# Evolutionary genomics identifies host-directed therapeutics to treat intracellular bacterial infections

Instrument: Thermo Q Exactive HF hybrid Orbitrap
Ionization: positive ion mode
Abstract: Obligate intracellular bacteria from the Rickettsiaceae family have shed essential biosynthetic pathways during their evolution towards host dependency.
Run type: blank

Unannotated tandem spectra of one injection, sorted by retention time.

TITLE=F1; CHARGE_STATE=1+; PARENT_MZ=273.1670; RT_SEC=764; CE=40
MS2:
273.167,"100";
90.977,"3";
65.851,"1";
66.733,"1";
248.570,"1";
59.566,"1"
END

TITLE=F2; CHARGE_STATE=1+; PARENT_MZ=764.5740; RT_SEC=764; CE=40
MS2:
102.128,"100";
60.082,"8"
END

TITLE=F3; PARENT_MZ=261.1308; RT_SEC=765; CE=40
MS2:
261.131,"100";
86.097,"11";
107.967,"8";
142.123,"5";
126.129,"5";
88.952,"3";
200.156,"3";
209.202,"3"
END

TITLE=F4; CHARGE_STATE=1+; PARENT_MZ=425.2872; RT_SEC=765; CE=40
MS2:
425.287,"100";
288.922,"10";
88.113,"10";
90.977,"10";
301.801,"10";
73.878,"7";
211.892,"7"
END

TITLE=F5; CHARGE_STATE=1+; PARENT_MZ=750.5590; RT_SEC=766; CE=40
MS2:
88.113,"100";
301.786,"6";
261.107,"4";
93.102,"4"
END

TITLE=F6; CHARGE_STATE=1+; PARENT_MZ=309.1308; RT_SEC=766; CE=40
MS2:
309.131,"100";
59.050,"14";
301.786,"9";
59.911,"6"
END

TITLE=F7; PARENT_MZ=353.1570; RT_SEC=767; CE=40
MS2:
353.157,"100";
80.949,"8";
90.978,"6";
301.781,"4";
158.965,"4";
84.955,"3"
END

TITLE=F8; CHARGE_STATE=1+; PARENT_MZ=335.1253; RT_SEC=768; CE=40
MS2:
335.125,"100";
301.794,"21";
215.131,"13";
185.196,"10";
187.859,"9"
END

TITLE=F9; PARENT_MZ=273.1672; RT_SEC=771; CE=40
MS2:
273.167,"100";
90.978,"16"
END

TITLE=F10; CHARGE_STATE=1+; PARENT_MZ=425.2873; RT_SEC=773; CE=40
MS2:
425.287,"100";
301.794,"20";
316.294,"12";
243.999,"11";
202.911,"10"
END

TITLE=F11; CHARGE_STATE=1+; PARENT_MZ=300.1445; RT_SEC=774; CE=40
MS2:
300.145,"100";
106.066,"41";
93.058,"10";
89.060,"8";
133.087,"4"
END

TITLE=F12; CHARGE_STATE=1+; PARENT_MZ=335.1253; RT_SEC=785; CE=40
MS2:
335.125,"100";
301.805,"17";
190.877,"14";
175.943,"14";
57.981,"13";
85.934,"13";
80.031,"13"
END

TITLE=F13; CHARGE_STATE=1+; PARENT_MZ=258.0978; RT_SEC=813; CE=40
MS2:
258.097,"100";
106.066,"49";
93.059,"13";
186.059,"8";
95.056,"4"
END

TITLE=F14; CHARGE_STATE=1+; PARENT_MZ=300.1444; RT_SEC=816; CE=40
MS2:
300.145,"100";
106.066,"42";
93.058,"11";
282.134,"6";
89.060,"2"
END

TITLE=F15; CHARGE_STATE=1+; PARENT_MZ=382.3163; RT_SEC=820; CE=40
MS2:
301.791,"100";
325.230,"57";
159.408,"53";
65.412,"51";
121.711,"51";
74.823,"50";
84.368,"49";
247.815,"49";
133.731,"47"
END

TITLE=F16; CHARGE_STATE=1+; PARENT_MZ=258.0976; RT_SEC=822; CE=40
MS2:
258.097,"100";
106.066,"39";
93.058,"9";
186.059,"5"
END

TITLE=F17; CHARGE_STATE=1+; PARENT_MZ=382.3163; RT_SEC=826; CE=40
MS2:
301.779,"100";
176.271,"72";
137.425,"72";
219.812,"70";
55.758,"68";
56.777,"67";
76.833,"66";
66.277,"66"
END

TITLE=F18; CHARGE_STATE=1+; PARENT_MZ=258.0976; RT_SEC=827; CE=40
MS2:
258.097,"100";
106.066,"51";
93.058,"11";
240.088,"11";
186.058,"8"
END

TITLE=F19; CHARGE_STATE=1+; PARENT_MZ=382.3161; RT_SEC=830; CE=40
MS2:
301.803,"100";
168.927,"87";
86.025,"84";
72.959,"74";
76.032,"73"
END

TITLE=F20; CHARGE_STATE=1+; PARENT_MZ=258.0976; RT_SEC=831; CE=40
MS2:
258.097,"100";
106.066,"44";
93.058,"10";
240.088,"8";
186.060,"5"
END

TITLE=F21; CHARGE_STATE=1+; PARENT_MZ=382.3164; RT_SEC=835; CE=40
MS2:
276.484,"100";
363.232,"99";
94.534,"99";
71.425,"95";
63.805,"91";
64.360,"89";
121.667,"87";
91.323,"87";
69.471,"85";
56.505,"84";
61.430,"82";
65.114,"82";
63.647,"82";
66.043,"81"
END

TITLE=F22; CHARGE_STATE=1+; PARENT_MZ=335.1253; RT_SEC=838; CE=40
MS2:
335.125,"100";
301.793,"32";
105.195,"21";
129.252,"18";
69.321,"17";
267.686,"17";
91.711,"16";
197.985,"16"
END

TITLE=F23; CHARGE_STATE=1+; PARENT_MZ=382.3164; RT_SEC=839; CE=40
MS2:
301.798,"100";
243.589,"50";
111.385,"47";
86.023,"44";
350.963,"44";
68.223,"42";
91.418,"40";
80.819,"39"
END

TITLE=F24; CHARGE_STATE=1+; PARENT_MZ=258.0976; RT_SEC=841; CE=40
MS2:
258.097,"100";
106.066,"50";
93.058,"15";
240.088,"7";
58.066,"5";
186.059,"5";
54.035,"5";
79.083,"4";
52.951,"4"
END

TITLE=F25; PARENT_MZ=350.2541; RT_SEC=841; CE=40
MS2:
105.074,"100";
171.120,"99";
133.104,"62";
350.254,"46";
143.089,"20";
301.799,"18";
107.054,"16";
71.005,"15";
135.084,"15"
END

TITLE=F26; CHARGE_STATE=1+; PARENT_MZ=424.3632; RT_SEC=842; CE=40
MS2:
88.113,"100";
301.778,"15";
301.812,"14";
104.936,"10";
194.126,"10";
108.922,"9";
90.978,"9";
242.817,"9";
182.167,"9"
END

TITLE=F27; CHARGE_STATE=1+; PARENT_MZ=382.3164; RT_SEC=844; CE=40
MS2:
374.212,"100";
234.206,"98";
99.006,"98";
78.773,"97";
160.621,"97";
245.466,"92";
52.185,"90";
62.650,"88"
END

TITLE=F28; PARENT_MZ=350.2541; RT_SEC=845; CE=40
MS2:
133.105,"100";
105.074,"96";
171.119,"95";
350.254,"45";
218.157,"35";
301.784,"27";
115.094,"22";
265.144,"17"
END

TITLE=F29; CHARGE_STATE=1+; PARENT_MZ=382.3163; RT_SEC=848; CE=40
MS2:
301.793,"100";
91.080,"36";
276.329,"36";
60.890,"35"
END

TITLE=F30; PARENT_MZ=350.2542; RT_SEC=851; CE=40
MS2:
171.120,"100";
105.073,"73";
133.105,"70";
350.256,"42";
218.158,"22";
301.777,"19";
113.060,"19";
143.089,"19";
56.050,"18";
301.810,"17";
127.139,"14";
67.886,"14"
END

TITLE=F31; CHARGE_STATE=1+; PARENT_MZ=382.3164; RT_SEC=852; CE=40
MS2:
301.795,"100";
64.160,"66";
303.783,"60";
59.020,"60";
112.362,"55"
END

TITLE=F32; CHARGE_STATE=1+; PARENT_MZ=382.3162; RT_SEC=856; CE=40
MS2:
301.777,"100";
301.809,"75";
113.495,"75";
260.243,"69";
146.490,"67";
315.637,"66";
71.254,"63";
117.372,"62";
107.398,"60"
END

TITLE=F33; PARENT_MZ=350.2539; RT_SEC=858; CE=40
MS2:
171.120,"100";
105.073,"100";
133.105,"58";
350.255,"47";
301.789,"28";
156.120,"23";
143.088,"22";
218.157,"21";
115.094,"18";
109.032,"17";
54.007,"15";
102.953,"13"
END

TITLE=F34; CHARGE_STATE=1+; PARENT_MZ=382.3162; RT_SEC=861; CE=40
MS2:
301.784,"100";
103.687,"59";
52.684,"54";
253.147,"50"
END

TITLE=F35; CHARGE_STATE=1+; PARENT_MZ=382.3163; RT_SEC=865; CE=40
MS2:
301.788,"100";
95.842,"43";
73.478,"40";
187.117,"40";
56.439,"38"
END

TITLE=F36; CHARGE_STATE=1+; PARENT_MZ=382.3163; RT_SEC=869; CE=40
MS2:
301.777,"100";
145.511,"89";
107.449,"83";
82.831,"82";
53.104,"75";
78.806,"69";
58.366,"64"
END

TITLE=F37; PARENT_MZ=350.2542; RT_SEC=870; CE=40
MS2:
171.120,"100";
105.074,"85";
133.105,"64";
350.255,"39";
301.784,"20";
156.121,"16";
329.937,"15";
115.095,"15";
107.053,"14";
113.061,"13"
END

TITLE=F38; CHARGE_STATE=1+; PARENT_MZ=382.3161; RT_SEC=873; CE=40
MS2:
301.789,"100";
54.674,"89";
119.074,"79";
83.910,"78";
117.728,"77"
END

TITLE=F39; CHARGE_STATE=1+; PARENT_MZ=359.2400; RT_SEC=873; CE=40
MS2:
359.240,"100";
301.779,"8"
END

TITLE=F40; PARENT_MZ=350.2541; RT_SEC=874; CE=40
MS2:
171.120,"100";
105.074,"88";
133.105,"58";
350.254,"40";
301.809,"21";
301.776,"19";
107.053,"14";
135.085,"14";
300.680,"12";
53.938,"11"
END

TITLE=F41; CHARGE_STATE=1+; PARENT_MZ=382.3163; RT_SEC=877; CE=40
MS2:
301.786,"100";
103.076,"72";
226.052,"62";
119.055,"60";
190.144,"58";
104.903,"55"
END

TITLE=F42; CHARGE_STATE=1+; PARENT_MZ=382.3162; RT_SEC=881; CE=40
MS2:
301.792,"100";
276.636,"88";
287.909,"87";
90.919,"74"
END

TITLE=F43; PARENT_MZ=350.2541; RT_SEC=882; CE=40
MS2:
171.120,"100";
133.105,"93";
105.074,"76";
350.253,"46";
218.157,"19";
301.801,"19";
156.121,"19";
107.053,"14";
137.000,"14";
113.060,"14";
300.244,"13";
122.138,"13"
END

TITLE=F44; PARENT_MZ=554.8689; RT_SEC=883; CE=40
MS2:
301.806,"100";
166.452,"42";
96.783,"37"
END

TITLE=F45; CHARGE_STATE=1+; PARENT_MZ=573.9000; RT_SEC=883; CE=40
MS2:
301.780,"100";
219.103,"81";
426.108,"78";
92.964,"76"
END

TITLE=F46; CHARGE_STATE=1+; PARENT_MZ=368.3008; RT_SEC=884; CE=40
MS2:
103.076,"100";
113.060,"95";
301.793,"71";
59.050,"60";
254.310,"50";
60.064,"37";
220.888,"36"
END

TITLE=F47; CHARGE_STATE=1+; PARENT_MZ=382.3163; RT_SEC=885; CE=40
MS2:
301.801,"100";
328.005,"44";
71.991,"37";
66.069,"35"
END

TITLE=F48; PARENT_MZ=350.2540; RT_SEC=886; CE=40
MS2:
133.105,"100";
171.121,"100";
105.074,"83";
350.254,"48";
301.793,"32";
218.157,"31";
143.089,"24";
159.957,"19";
244.829,"19";
219.216,"17";
109.032,"16";
64.965,"16";
115.094,"16";
87.063,"14"
END

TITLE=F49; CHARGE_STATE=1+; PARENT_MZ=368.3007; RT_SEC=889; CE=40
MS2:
113.060,"100";
103.076,"78";
301.796,"49";
101.060,"45";
189.163,"36"
END

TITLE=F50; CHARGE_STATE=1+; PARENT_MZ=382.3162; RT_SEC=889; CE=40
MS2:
55.020,"100";
167.895,"96";
129.779,"88"
END

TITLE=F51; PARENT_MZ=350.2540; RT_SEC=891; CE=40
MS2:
171.120,"100";
105.074,"89";
133.105,"75";
350.255,"55";
218.159,"27";
301.802,"25";
296.985,"19";
135.085,"17";
156.122,"17";
333.290,"16";
64.005,"16";
115.095,"15";
116.878,"15";
281.809,"15"
END

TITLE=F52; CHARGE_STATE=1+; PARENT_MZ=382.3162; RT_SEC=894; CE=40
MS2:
301.815,"100";
103.076,"86";
107.967,"78";
112.145,"73"
END

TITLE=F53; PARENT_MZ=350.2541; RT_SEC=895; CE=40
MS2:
171.120,"100";
105.074,"83";
133.105,"72";
350.257,"38";
301.786,"23";
143.090,"22";
218.159,"21";
107.053,"20";
129.872,"15";
248.113,"13"
END

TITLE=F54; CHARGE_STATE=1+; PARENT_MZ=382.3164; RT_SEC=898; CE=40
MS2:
301.778,"100";
132.188,"53";
301.811,"52";
95.263,"47";
180.315,"44";
54.965,"39"
END

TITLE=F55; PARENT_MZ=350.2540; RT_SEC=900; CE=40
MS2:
105.074,"100";
171.120,"93";
133.104,"66";
350.256,"42";
301.778,"20";
77.043,"19";
107.053,"18";
218.159,"18";
113.061,"18";
143.089,"18";
346.237,"15";
53.933,"11"
END
